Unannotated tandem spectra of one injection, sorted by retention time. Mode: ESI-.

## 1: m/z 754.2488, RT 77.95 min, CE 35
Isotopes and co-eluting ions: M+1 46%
Ion m/z, Abundance
394.2330, 2
405.9971, 2
416.3798, 5
459.3071, 2
462.2257, 7
473.0857, 1
487.3300, 72
493.3032, 3
535.0706, 1
546.1669, 2
547.1961, 3
591.5903, 3
625.2497, 100
672.2485, 1
680.0209, 7
702.5460, 2
707.8642, 9
710.5181, 3
716.2747, 1
718.1827, 5
721.5125, 2
735.2601, 3

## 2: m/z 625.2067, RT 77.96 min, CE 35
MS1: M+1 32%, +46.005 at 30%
Ion m/z, Abundance
487.3867, 35
488.2977, 100
489.2619, 28
506.1590, 2

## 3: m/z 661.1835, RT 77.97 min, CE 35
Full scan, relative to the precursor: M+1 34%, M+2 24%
Ion m/z, Abundance
487.3064, 42
625.2496, 100

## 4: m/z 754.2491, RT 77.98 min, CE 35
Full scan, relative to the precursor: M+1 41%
Ion m/z, Abundance
223.0242, 4
253.2065, 1
285.0342, 4
391.3312, 6
487.2438, 69
519.3474, 2
535.2317, 2
574.5285, 2
587.1413, 3
590.2919, 2
616.5611, 2
625.2094, 100
634.0231, 2
664.3554, 5
686.7696, 3
694.4308, 4
697.3992, 11
702.3251, 2
708.1996, 8
716.2090, 5
716.9236, 2
735.8194, 4

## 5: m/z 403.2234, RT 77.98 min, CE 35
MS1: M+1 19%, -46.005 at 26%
Ion m/z, Abundance
339.3730, 3
357.2394, 100
359.3727, 3
371.2447, 2
385.2816, 1

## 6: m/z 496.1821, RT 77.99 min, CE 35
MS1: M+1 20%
Ion m/z, Abundance
174.9647, 100
219.1281, 3
238.0144, 6
325.2867, 4
329.2393, 31
361.1190, 3
373.0443, 45
417.3406, 3
432.3158, 3
433.3110, 7
446.0702, 6
450.0124, 8
451.3048, 9
452.1670, 5
457.1625, 14
458.2639, 16
460.3114, 15
468.3850, 5
476.5760, 9
477.7082, 24
478.6860, 8
479.6656, 5

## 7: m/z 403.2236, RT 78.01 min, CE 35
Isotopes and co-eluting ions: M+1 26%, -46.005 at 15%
Ion m/z, Abundance
339.3478, 2
357.2752, 100
358.2715, 2
359.3731, 3
384.4677, 1
385.2747, 1

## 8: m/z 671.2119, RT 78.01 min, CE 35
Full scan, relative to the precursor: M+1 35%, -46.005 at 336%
Ion m/z, Abundance
280.2830, 75
297.3047, 40
381.0311, 25
407.0936, 64
420.9348, 17
430.2653, 21
437.2413, 66
508.4100, 43
523.0462, 95
543.4123, 27
558.6306, 60
564.1673, 87
580.7874, 69
585.3239, 44
599.8773, 17
617.8557, 19
626.5993, 40
627.2869, 45
629.2641, 32
641.3427, 21
654.5837, 100
655.5446, 66

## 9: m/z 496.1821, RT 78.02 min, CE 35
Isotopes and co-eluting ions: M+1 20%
Ion m/z, Abundance
174.9802, 100
238.0346, 6
251.2416, 4
279.0378, 4
311.7318, 6
329.3120, 63
335.1566, 4
341.3186, 5
371.3981, 4
373.0192, 57
387.2509, 5
415.3781, 5
417.1940, 3
432.8369, 33
434.6560, 6
450.2567, 25
458.2023, 9
460.2299, 12
466.4446, 4
478.1261, 12
479.7279, 15
481.3492, 4

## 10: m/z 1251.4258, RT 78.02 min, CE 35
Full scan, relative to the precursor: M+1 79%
Ion m/z, Abundance
416.2516, 10
472.4413, 10
501.2032, 9
618.8134, 19
661.3795, 26
718.3521, 14
755.8876, 19
773.4609, 15
800.3068, 17
801.0973, 15
919.7780, 34
920.4845, 32
938.1500, 32
1086.4443, 19
1088.7390, 10
1093.5125, 9
1095.2277, 10
1112.1360, 100
1112.8005, 27
1113.4156, 30
1129.2368, 15
1189.7318, 15

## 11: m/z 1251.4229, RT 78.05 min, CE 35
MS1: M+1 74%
Ion m/z, Abundance
471.0409, 12
541.3920, 8
591.4950, 9
635.0347, 9
636.5670, 16
773.2444, 11
775.3629, 15
785.5466, 14
799.3243, 12
814.5841, 24
920.3789, 36
937.4830, 13
938.2081, 6
949.5679, 10
951.3495, 6
1057.4874, 12
1080.2340, 15
1086.3291, 29
1087.3804, 19
1112.2844, 100
1118.7195, 6
1131.4807, 7

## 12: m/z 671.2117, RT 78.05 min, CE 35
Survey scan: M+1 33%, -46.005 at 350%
Ion m/z, Abundance
255.3020, 14
281.1401, 25
397.2896, 63
409.2917, 42
437.4619, 66
471.0744, 39
474.2450, 13
479.4175, 26
509.0151, 67
511.5294, 39
528.2470, 100
538.0313, 90
563.5010, 11
564.6776, 95
592.3458, 27
596.5490, 14
626.6545, 54
627.5773, 12
629.1741, 79
654.5500, 56
656.1336, 30

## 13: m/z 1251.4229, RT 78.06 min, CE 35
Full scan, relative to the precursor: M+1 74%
Ion m/z, Abundance
545.2017, 7
621.3428, 12
638.3716, 11
756.3515, 50
775.3714, 16
818.2513, 6
818.9946, 20
846.4899, 11
848.5115, 8
920.1345, 6
921.2139, 43
922.5349, 90
932.4823, 28
936.8237, 47
938.0979, 11
967.3109, 8
994.9668, 8
1024.4473, 31
1087.4805, 17
1113.4889, 100
1183.2224, 41
1219.6472, 24

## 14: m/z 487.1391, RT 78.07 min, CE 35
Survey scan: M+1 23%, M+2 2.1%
Ion m/z, Abundance
293.2094, 3
308.0961, 2
352.1560, 2
353.1864, 36
354.2484, 2
367.1354, 100
368.2812, 3
472.2874, 12

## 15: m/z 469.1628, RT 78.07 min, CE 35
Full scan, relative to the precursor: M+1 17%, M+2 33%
Ion m/z, Abundance
174.9726, 100
205.1001, 1
217.2421, 1
228.9332, 2
279.1180, 2
289.3306, 2
297.3118, 2
299.2556, 2
311.1813, 2
315.1363, 1
317.3101, 5
327.3623, 2
329.3795, 35
341.2802, 5
355.1715, 2
371.1731, 4
373.1837, 38
387.0675, 3
415.2443, 3
432.9100, 22
450.2940, 4
451.2365, 2

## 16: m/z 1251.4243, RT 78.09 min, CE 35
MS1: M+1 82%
Ion m/z, Abundance
392.2297, 9
461.1841, 10
470.7793, 7
487.3286, 9
587.2120, 13
592.7374, 32
739.1140, 4
802.7648, 25
890.1631, 12
912.6226, 10
921.6826, 45
938.4250, 8
939.4033, 16
956.1077, 8
1087.5089, 4
1089.7268, 12
1113.5046, 100
1114.5212, 26
1131.4941, 28
1170.5640, 6

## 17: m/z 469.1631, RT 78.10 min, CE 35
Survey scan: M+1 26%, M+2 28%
Ion m/z, Abundance
169.0142, 2
174.9214, 100
177.0283, 1
204.9785, 2
229.0414, 1
279.1625, 2
283.1138, 1
289.3110, 1
299.2999, 3
301.2193, 1
317.2666, 2
329.2322, 35
341.3309, 3
372.3930, 5
373.0169, 36
387.2740, 2
405.2447, 1
415.1751, 1
433.0202, 15
450.4173, 2
451.3533, 3
454.4076, 1

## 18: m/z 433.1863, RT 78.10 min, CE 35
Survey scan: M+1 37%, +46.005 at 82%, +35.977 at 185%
Ion m/z, Abundance
153.0123, 11
207.0975, 17
235.2696, 7
239.2620, 5
273.1502, 4
279.1721, 4
306.3388, 3
314.1390, 4
329.2258, 7
340.3008, 12
344.9562, 3
357.2295, 8
358.2955, 28
371.2192, 6
373.1932, 16
383.3205, 15
387.2478, 4
389.2756, 5
401.2665, 100
405.3109, 8
415.1940, 18
418.2289, 7

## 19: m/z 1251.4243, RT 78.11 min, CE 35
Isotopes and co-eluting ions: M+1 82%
Ion m/z, Abundance
492.1306, 33
638.5204, 21
920.8511, 100
953.0481, 13
1008.5125, 22
1073.3080, 77
1074.6746, 20
1078.3961, 54
1097.3602, 68
1106.8970, 11
1114.8405, 64
1131.2146, 56

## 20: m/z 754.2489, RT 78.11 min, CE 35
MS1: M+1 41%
Ion m/z, Abundance
311.2377, 7
335.1691, 2
379.3870, 2
424.5179, 3
433.3638, 3
487.2876, 20
488.3118, 54
495.9412, 1
557.3207, 2
616.7485, 2
617.4689, 2
625.3313, 17
626.2480, 100
656.2039, 5
686.5245, 1
697.1718, 3
698.2849, 6
717.0320, 2
719.2011, 6
723.9575, 6
735.3035, 7
737.3593, 5

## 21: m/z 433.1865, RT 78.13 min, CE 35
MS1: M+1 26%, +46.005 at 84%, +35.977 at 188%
Ion m/z, Abundance
152.9452, 6
204.8114, 4
207.0779, 5
232.9689, 3
239.1473, 11
248.9001, 4
299.3557, 6
315.3146, 5
331.2754, 5
340.3340, 8
355.2305, 10
356.2821, 5
357.7546, 6
358.4333, 42
373.4004, 8
383.2053, 11
389.3128, 9
399.8969, 7
401.3134, 100
414.6631, 5
415.3654, 12
418.2639, 15

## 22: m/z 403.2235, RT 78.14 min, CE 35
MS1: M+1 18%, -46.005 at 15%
Ion m/z, Abundance
357.3710, 46
358.3736, 100
360.3613, 1

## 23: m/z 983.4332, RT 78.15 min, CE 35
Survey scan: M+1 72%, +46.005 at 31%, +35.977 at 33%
Ion m/z, Abundance
306.3124, 17
475.2087, 62
582.5339, 32
635.0938, 49
660.4087, 32
707.1556, 10
725.2917, 21
737.3244, 35
772.4353, 43
800.8424, 27
805.2998, 9
821.7373, 22
873.2656, 29
874.9508, 46
880.6259, 12
905.2816, 100
911.3971, 49
936.3811, 80
939.9598, 52
954.4927, 31
964.9481, 45
966.7024, 40

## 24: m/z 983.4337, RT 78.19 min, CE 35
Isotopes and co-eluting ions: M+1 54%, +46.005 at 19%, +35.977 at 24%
Ion m/z, Abundance
306.1368, 40
357.2387, 9
409.1221, 14
503.4334, 17
565.5701, 6
609.2902, 13
677.5842, 15
687.5686, 28
689.5685, 15
793.5596, 58
805.5848, 10
845.6184, 13
863.2750, 100
919.7118, 33
923.5452, 35
939.3185, 32
953.5317, 57
965.7407, 7

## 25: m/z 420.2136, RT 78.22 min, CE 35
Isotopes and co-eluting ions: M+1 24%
Ion m/z, Abundance
129.0296, 70
184.2139, 17
199.0048, 16
225.8866, 12
240.0755, 55
245.2194, 24
274.1986, 98
276.3309, 68
284.1840, 14
293.1697, 20
309.2815, 23
314.3026, 10
321.2720, 18
357.0237, 19
373.8203, 83
375.0260, 50
376.2886, 100
378.0494, 30
379.3083, 51
389.8174, 42
391.1288, 14
402.4250, 48

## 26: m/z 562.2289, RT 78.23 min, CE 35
Ion m/z, Abundance
175.0082, 7
269.1701, 8
372.9500, 5
430.4537, 1
431.4808, 1
433.1281, 1
502.4161, 100
544.1367, 1

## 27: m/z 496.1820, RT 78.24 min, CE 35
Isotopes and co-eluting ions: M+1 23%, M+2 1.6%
Ion m/z, Abundance
153.0629, 4
175.0341, 100
176.0365, 15
229.1949, 5
235.0896, 4
329.3279, 24
330.1952, 12
334.3299, 4
347.1368, 4
372.2287, 6
373.1759, 33
374.0486, 15
377.1000, 4
429.3900, 4
432.4266, 6
433.3881, 13
434.1835, 20
437.2222, 4
453.4265, 6
460.3787, 5
463.1391, 3
479.3065, 12

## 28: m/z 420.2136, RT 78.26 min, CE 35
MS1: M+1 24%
Ion m/z, Abundance
167.9677, 14
201.0397, 44
218.8455, 18
238.0852, 15
239.2061, 17
241.2205, 27
252.1138, 9
252.8011, 10
258.1372, 11
312.2089, 35
345.1654, 11
346.3254, 17
356.2749, 31
373.2299, 100
374.7920, 26
376.3093, 62
378.0217, 17
387.1549, 14
391.8896, 20
392.8183, 22
401.8613, 96
405.3613, 14

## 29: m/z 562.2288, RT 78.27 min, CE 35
Ion m/z, Abundance
174.9888, 5
269.1316, 3
279.0323, 1
329.3647, 4
373.0100, 4
431.2738, 2
433.0490, 2
476.5264, 1
502.3605, 100
516.1428, 1
543.9981, 1

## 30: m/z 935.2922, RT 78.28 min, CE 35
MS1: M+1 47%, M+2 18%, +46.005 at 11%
Ion m/z, Abundance
415.1990, 4
443.2540, 3
459.1423, 10
485.1588, 4
487.2813, 6
503.3636, 2
513.4378, 2
579.2862, 34
607.2755, 10
623.2699, 36
650.7382, 4
651.3486, 9
677.2483, 23
711.2192, 2
743.3456, 21
771.2416, 100
783.1351, 2
787.3544, 71
797.1760, 15
815.1843, 79
891.3503, 1
907.3270, 2

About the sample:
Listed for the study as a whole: Petroselinum crispum, blank sample
Mass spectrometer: LTQ-FT (Thermo Fisher Scientific)
This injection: tissue: root; organism: Petroselinum crispum; cultivar: Paramount
Project: LC-MS analysis of parsley
